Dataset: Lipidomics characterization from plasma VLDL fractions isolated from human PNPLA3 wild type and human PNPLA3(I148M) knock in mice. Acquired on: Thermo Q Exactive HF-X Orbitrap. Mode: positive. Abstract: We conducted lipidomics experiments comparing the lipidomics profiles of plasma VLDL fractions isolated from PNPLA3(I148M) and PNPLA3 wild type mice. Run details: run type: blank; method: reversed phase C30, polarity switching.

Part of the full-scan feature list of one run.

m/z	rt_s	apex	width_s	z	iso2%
1038.0981	1371	6.9e5	74	-	-
256.1754	1371	6.0e5	13	-	-
1010.0680	1372	8.2e5	80	-	-
481.4436	1372	7.4e5	138	-	-
843.8462	1373	1.1e6	68	-	-
979.0161	1373	7.7e5	23	-	-
995.0102	1373	7.5e5	35	-	-
803.8249	1373	5.8e5	10	-	-
658.5965	1374	1.2e6	270	-	-
956.9562	1374	1.2e6	136	-	-
771.6719	1374	8.1e5	241	-	-
410.3476	1375	2.3e6	467	-	-
1085.0778	1375	7.7e5	98	-	-
859.8861	1375	7.1e5	128	-	-
885.9118	1376	2.1e6	185	1	-
966.0430	1376	1.7e6	208	-	-
700.6066	1376	1.5e6	180	-	-
941.9773	1376	1.4e6	193	-	-
250.9876	1376	1.4e6	549	-	-
924.9701	1376	1.2e6	162	-	-
943.9792	1376	7.1e5	40	-	-
215.1138	1376	7.0e5	23	-	-
1078.1651	1376	6.6e5	179	-	-
831.8554	1376	6.3e5	133	-	-
279.1062	1376	6.0e5	141	-	-
683.6569	1377	1.7e6	279	-	-
415.2113	1377	6.8e5	119	-	-
224.8138	1377	6.3e5	31	-	-
750.7523	1377	6.0e5	170	-	-
950.9840	1378	7.9e5	200	1	-
1066.1291	1378	5.8e5	146	-	-
858.8843	1378	1.6e6	133	-	-
853.9152	1378	7.7e5	183	-	-
972.9530	1378	6.5e5	43	-	-
1156.1534	1378	6.1e5	16	-	-
1064.1120	1378	6.0e5	25	-	-
1180.2017	1378	5.9e5	12	-	-
683.6087	1379	3.5e6	299	-	-
869.9156	1379	1.3e6	196	-	-
436.3571	1379	1.2e6	322	-	-
943.9169	1379	7.4e5	65	-	-
1014.9957	1380	9.9e5	95	-	-
996.0162	1380	7.9e5	133	-	-
1152.1714	1382	6.1e5	127	-	-
898.9492	1383	7.2e5	104	-	-
1024.0477	1383	6.9e5	79	-	-
1141.1392	1383	5.7e5	44	-	-
549.4813	1384	6.8e5	202	-	-
992.9930	1384	6.2e5	10	-	-
953.0019	1385	1.1e6	174	-	-
657.6653	1385	1.0e6	89	-	-
998.0374	1385	9.2e5	127	-	-
1050.1348	1385	9.1e5	136	-	-
729.6550	1385	9.0e5	224	-	-
577.5122	1385	6.2e5	170	-	-
224.8112	1385	6.1e5	14	-	-
333.2997	1386	8.1e5	96	-	-
1128.1235	1387	5.9e5	7	-	-
731.7217	1388	3.3e6	124	1	-
937.0079	1388	2.7e6	228	-	-
236.1868	1388	1.0e6	240	-	-
883.8933	1388	5.9e5	43	-	-
665.5986	1389	3.1e6	263	-	-
967.0429	1389	6.9e5	204	-	-
1023.0411	1389	6.9e5	99	-	-
999.0415	1390	7.9e5	37	-	-
1052.0783	1390	6.5e5	32	-	-
871.9221	1390	5.7e5	6	-	-
305.2683	1391	2.7e6	379	-	-
923.9572	1391	6.1e5	111	-	-
682.6540	1391	5.7e6	330	-	-
366.3212	1391	3.3e6	467	-	-
668.6171	1391	1.6e6	305	-	-
896.9367	1391	9.7e5	147	-	-
1097.1137	1391	9.4e5	90	-	-
1182.1840	1391	6.5e5	73	-	-
699.6039	1392	2.7e6	304	-	-
1126.1206	1392	1.2e6	187	-	-
1124.1404	1392	9.1e5	90	-	-
876.7595	1392	5.9e5	85	-	-
982.0379	1393	9.0e5	173	-	-
1113.1085	1393	6.6e5	100	-	-
257.1243	1397	5.8e5	36	-	-
1140.1361	1398	6.5e5	29	-	-
922.9527	1398	6.3e5	162	-	-
1040.0480	1400	1.6e6	223	-	-
980.0186	1400	7.2e5	113	-	-
1070.0553	1402	1.7e6	194	-	-
994.0747	1402	1.6e6	206	-	-
311.0450	1402	1.3e6	447	-	-
769.7908	1402	7.5e5	62	-	-
1052.0784	1402	6.9e5	13	-	-
1183.1853	1402	6.4e5	54	-	-
1041.0517	1404	1.1e6	196	-	-
939.9546	1404	8.7e5	150	-	-
439.3823	1404	6.9e5	192	-	-
765.7200	1404	5.9e5	69	-	-
1005.0301	1404	5.7e5	25	-	-
897.9458	1404	1.3e6	177	-	-
1128.1215	1404	6.2e5	32	-	-
451.4509	1404	5.8e5	95	-	-
1009.0624	1405	1.1e6	68	-	-
507.5142	1405	5.9e5	50	-	-
509.4751	1406	1.2e6	301	-	-
1125.1442	1406	6.5e5	114	-	-
814.8564	1411	1.5e6	219	-	-
1105.1921	1411	5.8e5	23	-	-
841.8844	1414	1.8e6	217	-	-
1007.0469	1414	8.2e5	129	-	-
1056.0425	1415	1.1e6	175	-	-
845.8494	1415	6.1e5	18	-	-
995.0741	1416	6.6e5	110	-	-
911.9233	1417	6.1e5	34	-	-
938.0114	1417	2.0e6	221	-	-
986.8862	1417	6.4e5	224	-	-
1008.0495	1419	7.2e5	27	-	-
1044.0277	1419	7.0e5	63	-	-
999.0408	1420	6.6e5	16	-	-
985.9988	1422	7.1e5	12	-	-
789.6830	1423	2.9e6	345	-	-
1140.1360	1423	5.8e5	69	-	-
1064.1113	1423	5.8e5	39	-	-
1084.0738	1425	9.0e5	76	-	-
424.3630	1427	1.0e6	548	-	-
1072.0599	1430	7.8e5	156	-	-
910.9806	1430	6.8e5	179	-	-
791.6894	1430	5.8e5	152	-	-
331.1123	1432	6.9e5	275	-	-
746.6606	1433	8.4e5	65	-	-
304.2489	1434	7.4e5	303	-	-
306.2718	1437	5.8e5	72	-	-
224.8112	1437	5.8e5	103	-	-
909.9800	1438	1.7e6	235	-	-
283.0801	1440	6.4e5	139	-	-
549.5167	1440	5.8e5	10	-	-
790.6863	1442	1.6e6	334	-	-
859.8845	1442	6.5e5	9	-	-
338.3414	1443	2.4e6	309	-	-
281.1355	1444	7.1e5	223	-	-
214.0895	1446	1.6e6	348	-	-
1183.1861	1448	6.5e5	101	-	-
269.0644	1448	5.9e5	66	-	-
546.2851	1448	5.7e5	41	-	-
1065.1227	1449	8.4e5	125	-	-
679.6351	1449	8.4e5	106	-	-
394.3482	1450	2.6e6	414	-	-
1100.0902	1450	8.0e5	160	-	-
213.1596	1450	7.6e5	368	-	-
1113.1087	1450	6.5e5	39	-	-
411.3507	1450	6.4e5	286	-	-
377.3258	1451	1.0e6	450	-	-
871.8776	1454	6.3e5	50	-	-
395.3506	1456	8.9e5	150	-	-
213.1960	1456	7.8e5	271	-	-
1071.9390	1457	6.8e5	99	-	-
943.9790	1457	6.7e5	32	-	-
451.4509	1459	5.8e5	17	-	-
1013.9913	1460	1.1e6	186	-	-
1005.0311	1466	6.1e5	23	-	-
852.9115	1468	1.1e6	204	-	-
811.8380	1468	6.0e5	13	-	-
349.2945	1471	2.2e6	413	-	-
1049.1332	1472	1.1e6	179	-	-
1063.1092	1473	5.7e5	63	1	-
1051.0714	1474	6.0e5	37	-	-
955.0104	1476	6.8e5	74	-	-
1022.1059	1476	1.4e6	88	-	-
1043.0272	1476	1.3e6	200	-	-
875.7562	1479	1.2e6	23	1	-
245.1243	1482	4.1e6	856	1	-
231.1087	1483	3.4e6	731	-	-
1128.1223	1483	7.8e5	62	-	-
1112.1054	1483	7.2e5	36	-	-
1021.1027	1486	1.5e6	190	-	-
323.2983	1486	7.6e5	311	-	-
282.2789	1489	8.6e5	250	-	-
773.6885	1492	2.3e6	336	-	-
993.0716	1492	2.1e6	205	-	-
745.6569	1492	1.7e6	432	-	-
1127.1233	1492	1.1e6	179	-	-
985.9964	1492	7.7e5	21	-	-
1105.1925	1492	5.9e5	64	-	-
1077.1612	1493	7.8e5	55	-	-
250.1776	1493	7.6e5	124	-	-
329.0048	1498	9.8e5	166	-	-
1210.2134	1498	6.3e5	18	-	-
929.9332	1498	6.2e5	64	-	-
774.6911	1499	1.2e6	182	-	-
1000.9835	1499	6.0e5	39	-	-
1182.1847	1500	7.2e5	69	-	-
408.3682	1502	6.5e5	330	-	-
759.6727	1502	5.9e5	81	-	-
769.6927	1502	7.6e5	52	-	-
310.2350	1507	6.1e5	66	-	-
227.1137	1509	8.9e5	546	-	-
454.3738	1509	1.2e6	415	1	-
350.3261	1510	1.4e6	411	-	-
255.1063	1510	5.9e5	37	-	-
1098.0877	1511	1.4e6	189	-	-
205.1294	1516	1.2e6	222	-	-
721.5856	1516	7.8e5	52	-	-
786.6870	1517	9.8e5	169	-	-
285.1307	1517	8.4e5	37	-	-
707.6063	1518	3.4e6	22	1	12
303.1173	1518	2.2e6	9	-	-
206.1036	1518	2.1e6	7	-	-
1005.8574	1518	1.7e6	120	1	26
202.1298	1518	1.6e6	182	-	-
275.1229	1518	8.1e5	9	-	-
263.1249	1518	7.3e5	46	-	-
231.1451	1518	7.3e5	9	-	-
679.5751	1518	7.2e5	42	-	-
244.1403	1518	6.1e5	8	-	-
243.1814	1518	6.1e5	34	-	-
239.1113	1519	3.0e7	7	1	-
225.0957	1519	8.7e6	8	1	-
209.1017	1519	5.7e6	8	1	-
253.1657	1519	4.2e6	8	1	-
208.1193	1519	2.0e6	10	-	-
343.1724	1519	1.8e6	68	-	-
281.1969	1519	1.5e6	8	-	-
215.1502	1519	1.3e6	9	-	-
253.1271	1519	1.2e6	8	-	-
355.2815	1519	1.1e6	7	-	-
279.2178	1519	1.1e6	86	-	-
213.0869	1519	9.7e5	5	-	-
293.2332	1519	9.0e5	99	-	-
226.1912	1519	5.8e5	16	-	-
203.1138	1520	7.6e6	9	1	5
201.1345	1520	6.1e6	8	1	-
327.2502	1520	3.6e6	8	1	-
273.1667	1520	2.0e6	8	-	-
255.0851	1520	2.0e6	8	-	-
267.1813	1520	1.3e6	10	-	-
251.1114	1520	1.1e6	10	-	-
311.1436	1520	1.1e6	8	-	-
269.1970	1520	6.6e5	15	-	-
255.0749	1520	6.3e5	13	-	-
241.0956	1520	6.3e5	10	-	-
297.1217	1520	5.8e5	118	-	-
279.1814	1520	5.8e5	12	-	-
217.1295	1521	1.8e7	7	1	3
239.1500	1521	5.1e6	7	1	-
213.1345	1521	2.6e6	6	-	-
223.1184	1521	2.3e6	8	-	-
371.2765	1521	1.9e6	6	1	-
229.1294	1521	1.9e6	9	-	-
267.2177	1521	1.2e6	8	-	-
279.2541	1521	9.9e5	29	-	-
301.1614	1521	9.6e5	7	-	-
399.3080	1521	9.3e5	6	-	-
265.2021	1521	9.3e5	10	-	-
269.1604	1521	8.7e5	7	-	-
289.1614	1521	7.5e5	8	-	-
361.2326	1521	7.4e5	6	-	-
221.1009	1521	7.2e5	8	-	-
277.2384	1521	6.9e5	18	-	-
415.3028	1521	6.9e5	5	-	-
295.2489	1521	6.6e5	7	-	-
283.1758	1521	6.3e5	11	-	-
270.1558	1521	6.1e5	10	-	-
260.1352	1521	6.0e5	6	-	-
231.1351	1521	6.0e5	13	-	-
321.1657	1521	5.8e5	8	-	-
281.2334	1521	5.8e5	12	-	-
235.1187	1521	5.7e5	6	-	-
254.1240	1521	5.7e5	12	-	-
225.1346	1522	1.1e7	5	1	-
223.1553	1522	5.0e6	9	1	-
209.1397	1522	3.5e6	8	1	-
315.1772	1522	3.4e6	6	1	-
205.1447	1522	3.2e6	5	1	11
331.1722	1522	2.6e6	7	-	-
251.1501	1522	2.5e6	8	1	13
353.1541	1522	2.3e6	8	-	-
227.1501	1522	2.1e6	8	-	-
337.1596	1522	1.7e6	8	-	-
253.2021	1522	1.6e6	7	-	-
285.1667	1522	1.4e6	9	-	-
241.1657	1522	1.4e6	8	-	-
323.1447	1522	1.3e6	8	-	-
329.1929	1522	1.3e6	6	-	-
255.1562	1522	1.1e6	30	-	-
297.1667	1522	9.8e5	8	-	-
313.1978	1522	9.7e5	9	-	-
335.2186	1522	9.1e5	7	-	-
265.1657	1522	8.6e5	8	-	-
294.9387	1522	8.2e5	7	-	-
313.1614	1522	8.1e5	7	-	-
261.1307	1522	8.1e5	8	-	-
351.1764	1522	8.0e5	7	-	-
349.2339	1522	7.6e5	10	-	-
317.1567	1522	7.5e5	9	-	-
287.1823	1522	7.1e5	5	-	-
263.1865	1522	6.8e5	11	-	-
282.1558	1522	6.4e5	6	-	-
413.2258	1522	6.3e5	5	-	-
307.1494	1522	6.3e5	7	-	-
355.2087	1522	5.9e5	6	-	-
222.1349	1522	5.9e5	13	-	-
329.1566	1522	5.8e5	6	-	-
293.2081	1522	5.8e5	14	-	-
362.9260	1522	5.7e5	5	-	-
211.1552	1522	4.8e7	5	1	-
225.1709	1522	3.0e7	6	1	-
211.1191	1522	8.0e6	5	1	-
237.1709	1522	7.9e6	5	1	-
223.1917	1522	5.6e6	6	1	-
341.1929	1522	5.1e6	5	1	-
339.1772	1522	3.8e6	5	1	-
226.9513	1522	3.5e6	6	-	-
325.1613	1522	3.2e6	5	-	-
221.1396	1522	3.2e6	7	1	-
207.1604	1522	2.9e6	7	1	-
251.1864	1522	2.8e6	6	1	-
299.1823	1522	2.5e6	10	-	-
311.1822	1522	2.4e6	6	-	-
235.1552	1522	2.4e6	6	-	-
327.1772	1522	2.3e6	6	-	-
345.1879	1522	2.1e6	6	-	-
353.1930	1522	2.0e6	6	-	-
281.1718	1522	2.0e6	6	-	-
325.1978	1522	1.7e6	8	-	-
323.1822	1522	1.7e6	6	-	-
240.1454	1522	1.6e6	8	-	-
367.1701	1522	1.5e6	7	-	-
254.1610	1522	1.5e6	6	-	-
237.1345	1522	1.4e6	7	-	-
227.1865	1522	1.4e6	12	-	-
337.2343	1522	1.3e6	7	-	-
309.2028	1522	1.3e6	7	-	-
339.2136	1522	1.3e6	7	-	-
215.1139	1522	1.3e6	8	-	-
265.2133	1522	1.1e6	7	-	-
268.1400	1522	1.1e6	6	-	-
295.1874	1522	1.0e6	12	-	-
365.2044	1522	9.4e5	6	-	-
249.1707	1522	9.4e5	8	-	-
205.1699	1522	9.1e5	7	-	-
255.1813	1522	8.7e5	9	-	-
269.1718	1522	8.6e5	22	-	-
321.2031	1522	8.5e5	7	-	-
353.2291	1522	8.3e5	11	-	-
363.2249	1522	8.3e5	6	-	-
283.1872	1522	8.0e5	12	-	-
213.1709	1522	7.7e5	14	-	-
367.2086	1522	7.5e5	7	-	-
212.1519	1522	6.8e5	6	-	-
455.2356	1522	6.7e5	6	-	-
224.1506	1522	6.6e5	12	-	-
429.2208	1522	6.4e5	6	-	-
439.2039	1522	6.3e5	6	-	-
265.1770	1522	6.3e5	11	-	-
226.1671	1522	6.3e5	6	-	-
427.2413	1522	6.2e5	6	-	-
288.9217	1522	5.9e5	7	-	-
309.1666	1522	5.9e5	8	-	-
252.1442	1523	3.0e6	6	1	-
207.1241	1523	2.1e6	6	-	-
323.2186	1523	1.5e6	8	-	-
365.2407	1523	1.1e6	5	-	-
345.2757	1523	1.1e6	7	-	-
293.1718	1523	9.7e5	9	-	-
362.1507	1523	9.0e5	31	-	-
337.1978	1523	8.4e5	7	-	-
307.1874	1523	8.1e5	10	-	-
226.1300	1523	7.1e5	9	-	-
238.1662	1524	1.0e6	7	-	-
209.1761	1525	4.2e7	6	1	1
246.1013	1525	1.1e6	10	1	-
331.2600	1525	1.0e6	8	-	-
249.1544	1525	6.8e5	11	-	-
210.1733	1525	6.5e5	5	-	-
230.1237	1526	1.3e6	12	-	-
253.1769	1526	7.1e5	10	-	-
267.1926	1528	9.5e5	19	-	-
225.1456	1528	9.0e5	15	-	-
215.1615	1528	7.5e5	13	-	-
243.1563	1529	1.9e6	9	1	-
255.2177	1529	1.5e6	9	1	-
203.1503	1529	8.6e5	27	-	-
271.1875	1529	7.3e5	19	-	-
235.1301	1530	2.0e6	16	1	-
333.2393	1530	8.7e5	16	1	-
239.1865	1530	8.3e6	12	1	-
241.2021	1532	9.6e5	17	1	-
297.2030	1532	9.5e5	19	1	-
221.1760	1532	8.5e5	24	1	-
251.2229	1532	6.1e5	28	-	-
225.1709	1536	3.0e7	15	1	-
257.1718	1536	7.3e5	19	-	-
227.1612	1537	7.8e5	30	-	-
249.1457	1537	6.1e5	22	-	-
245.1719	1542	1.7e6	18	1	-
227.0702	1543	2.2e6	30	-	-
211.1165	1547	3.2e6	23	-	-
208.0394	1547	1.5e6	40	1	-
